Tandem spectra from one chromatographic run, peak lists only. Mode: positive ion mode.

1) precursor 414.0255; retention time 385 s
173.0900 | 2.1; 251.1123 | 2.1; 269.1376 | 2.6; 374.6780 | 2.4; 394.2608 | 6.5; 395.2425 | 6.1; 396.3093 | 35.6; 397.3029 | 13.0; 398.2604 | 6.0; 412.2632 | 100.0

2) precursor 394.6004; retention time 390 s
126.1551 | 47.9; 133.1194 | 17.8; 143.1008 | 27.0; 145.0404 | 25.4; 150.1327 | 42.4; 152.1410 | 28.7; 157.0475 | 19.3; 162.1334 | 27.0; 164.1910 | 36.3; 166.1504 | 59.9; 173.0880 | 33.8; 193.1106 | 17.5; 197.1602 | 15.1; 204.1624 | 19.2; 209.0586 | 15.9; 213.0646 | 18.2; 225.0832 | 19.2; 237.1182 | 20.1; 251.1099 | 27.9; 267.1199 | 72.1; 352.1847 | 20.8; 366.3120 | 42.6; 378.1748 | 38.9; 379.2424 | 100.0; 379.9321 | 14.9; 380.2236 | 34.8; 381.2724 | 57.8; 392.2817 | 24.0

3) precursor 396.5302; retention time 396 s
117.1154 | 20.8; 126.1548 | 15.8; 131.1333 | 30.8; 133.0171 | 30.1; 141.0530 | 16.7; 143.0389 | 22.8; 147.1158 | 22.8; 150.1165 | 35.4; 157.1379 | 40.0; 159.0643 | 23.4; 163.1781 | 14.6; 169.1781 | 13.8; 173.0898 | 46.9; 181.0974 | 13.7; 200.9594 | 15.9; 232.1358 | 20.9; 251.2550 | 24.8; 253.0632 | 23.1; 269.1628 | 31.1; 296.2719 | 14.0; 298.1781 | 22.5; 321.2719 | 17.7; 327.2814 | 18.5; 352.2578 | 18.1; 366.3607 | 15.4; 380.2763 | 53.3; 381.2566 | 100.0; 382.2861 | 17.3

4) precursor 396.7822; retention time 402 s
121.1228 | 27.8; 128.1295 | 22.8; 129.0235 | 16.1; 131.1260 | 16.1; 133.0453 | 22.5; 142.1680 | 19.6; 143.1284 | 18.2; 145.1226 | 27.3; 151.1759 | 34.2; 157.1576 | 45.5; 159.1388 | 42.4; 171.1423 | 27.8; 173.1188 | 18.0; 175.0742 | 39.9; 195.2037 | 16.2; 196.9008 | 19.1; 197.1476 | 18.1; 211.1292 | 36.0; 253.1658 | 54.0; 269.1903 | 17.9; 324.2683 | 31.0; 327.2655 | 100.0; 366.2907 | 16.5; 379.3476 | 21.1; 380.2631 | 90.0; 381.2938 | 83.1; 382.3064 | 64.8; 383.2765 | 23.9

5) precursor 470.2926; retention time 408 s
366.2446 | 2.9; 393.3235 | 3.3; 394.3058 | 6.0; 395.3139 | 4.9; 396.3067 | 100.0; 397.3445 | 29.0; 398.3372 | 5.8; 422.2929 | 2.2; 423.2957 | 4.2; 424.3176 | 57.0; 425.3091 | 14.9; 426.3270 | 5.2; 468.3192 | 22.4

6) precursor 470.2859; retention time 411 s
366.2492 | 2.5; 393.3156 | 4.6; 394.3373 | 8.3; 395.3442 | 7.1; 396.3359 | 100.0; 397.3624 | 25.4; 398.3557 | 6.5; 412.2888 | 4.1; 422.3243 | 3.7; 423.3335 | 2.1; 424.3205 | 55.8; 425.3250 | 15.9; 426.3513 | 4.0; 451.1846 | 2.3; 452.3221 | 4.3; 468.3051 | 26.8

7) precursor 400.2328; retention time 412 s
119.1015 | 5.3; 129.0532 | 6.1; 130.9951 | 4.0; 133.1184 | 3.5; 141.9767 | 2.2; 145.1557 | 6.6; 147.0736 | 14.1; 149.1680 | 3.1; 159.0999 | 14.4; 161.1393 | 11.5; 162.1650 | 4.3; 171.0775 | 3.7; 173.1090 | 12.1; 185.0842 | 9.2; 186.0246 | 2.6; 197.0940 | 3.5; 199.2057 | 6.1; 200.1653 | 4.3; 213.1202 | 4.1; 227.2071 | 4.4; 235.9712 | 2.9; 241.1621 | 3.0; 255.1577 | 26.5; 256.1079 | 3.5; 382.3456 | 14.4; 396.2753 | 18.2; 397.3061 | 12.7; 398.3065 | 100.0

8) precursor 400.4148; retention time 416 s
119.0714 | 4.7; 128.1197 | 4.6; 129.0157 | 5.6; 131.1738 | 13.7; 135.1030 | 4.4; 143.1216 | 8.5; 145.1316 | 9.7; 147.0997 | 34.7; 150.1955 | 4.3; 159.1003 | 33.2; 161.1289 | 23.0; 162.1784 | 10.2; 163.0991 | 8.1; 171.1241 | 6.2; 173.1700 | 29.0; 175.1313 | 4.7; 187.1962 | 7.2; 199.1114 | 11.2; 213.1888 | 12.1; 227.0661 | 4.0; 255.1805 | 53.4; 256.1731 | 9.6; 372.0223 | 4.3; 381.1644 | 5.8; 382.2889 | 15.5; 396.3056 | 77.3; 397.3065 | 28.9; 398.3098 | 100.0

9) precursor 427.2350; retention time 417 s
227.1274 | 7.2; 263.1479 | 4.2; 267.1778 | 4.6; 283.1528 | 6.4; 285.0879 | 6.3; 309.1411 | 5.0; 311.1502 | 44.6; 312.2214 | 12.1; 313.0901 | 4.5; 331.2886 | 4.9; 366.2508 | 4.8; 380.2673 | 13.4; 381.1917 | 12.1; 384.0283 | 6.1; 388.0857 | 5.3; 391.2413 | 21.2; 392.2076 | 5.5; 393.1675 | 6.6; 399.1096 | 6.0; 400.3145 | 5.5; 400.7659 | 7.3; 405.9819 | 4.5; 407.1939 | 9.0; 408.1407 | 19.6; 409.2652 | 100.0; 410.2733 | 40.1; 411.2177 | 5.5; 419.2094 | 4.3

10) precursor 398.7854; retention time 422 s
117.0782 | 4.6; 119.1242 | 8.5; 121.1506 | 3.0; 127.1146 | 4.1; 129.0735 | 3.4; 131.1545 | 5.1; 133.0971 | 5.1; 145.0920 | 3.9; 149.0344 | 7.4; 155.0887 | 5.9; 159.1787 | 3.3; 161.0970 | 100.0; 163.1227 | 4.6; 171.0296 | 5.4; 197.0457 | 4.3; 198.0829 | 5.6; 201.1677 | 6.2; 211.1128 | 7.9; 212.1167 | 4.4; 213.1789 | 11.3; 227.1808 | 10.6; 253.1534 | 26.2; 255.0787 | 3.3; 271.1213 | 19.7; 310.0691 | 5.2; 382.2205 | 7.2; 396.2610 | 17.2; 397.2692 | 7.6

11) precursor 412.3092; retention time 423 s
136.1634 | 5.6; 149.1972 | 5.1; 150.1318 | 73.6; 151.1308 | 6.7; 173.0863 | 5.1; 176.1334 | 5.1; 190.1155 | 5.2; 191.1948 | 15.5; 204.1684 | 61.6; 205.1235 | 7.7; 227.0870 | 5.4; 229.1223 | 17.8; 267.1855 | 6.7; 269.1312 | 6.9; 272.2021 | 9.9; 313.1879 | 41.4; 324.1526 | 4.6; 337.1324 | 12.3; 375.2999 | 4.7; 380.3007 | 23.1; 381.2677 | 6.6; 382.2065 | 12.4; 392.1827 | 5.2; 393.2346 | 27.5; 394.2739 | 100.0; 395.2556 | 34.6; 396.2408 | 15.9; 410.2997 | 11.5

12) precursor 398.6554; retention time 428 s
112.1473 | 19.8; 126.0937 | 28.4; 133.1093 | 13.4; 135.1473 | 15.6; 142.0240 | 15.1; 143.1522 | 13.7; 147.1582 | 13.4; 149.1960 | 15.9; 154.9749 | 21.6; 159.1088 | 38.2; 160.0029 | 15.8; 161.0848 | 100.0; 167.1631 | 11.8; 169.1451 | 30.4; 173.1176 | 23.0; 177.1153 | 12.2; 183.0570 | 16.4; 196.9713 | 18.1; 201.1644 | 15.7; 205.1156 | 13.6; 213.1681 | 51.9; 253.1604 | 52.8; 255.1170 | 18.8; 271.1262 | 25.0; 310.1365 | 46.8; 351.0919 | 14.9; 370.9004 | 12.2; 382.0239 | 11.7

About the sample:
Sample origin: Fungi
Instrument: amaZon X
Preparation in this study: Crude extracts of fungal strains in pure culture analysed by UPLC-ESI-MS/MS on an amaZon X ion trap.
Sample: method: UPLC-ESI-MS/MS, amaZon X; material: crude extract of pure fungal culture; setting: root endosphere isolate
Study: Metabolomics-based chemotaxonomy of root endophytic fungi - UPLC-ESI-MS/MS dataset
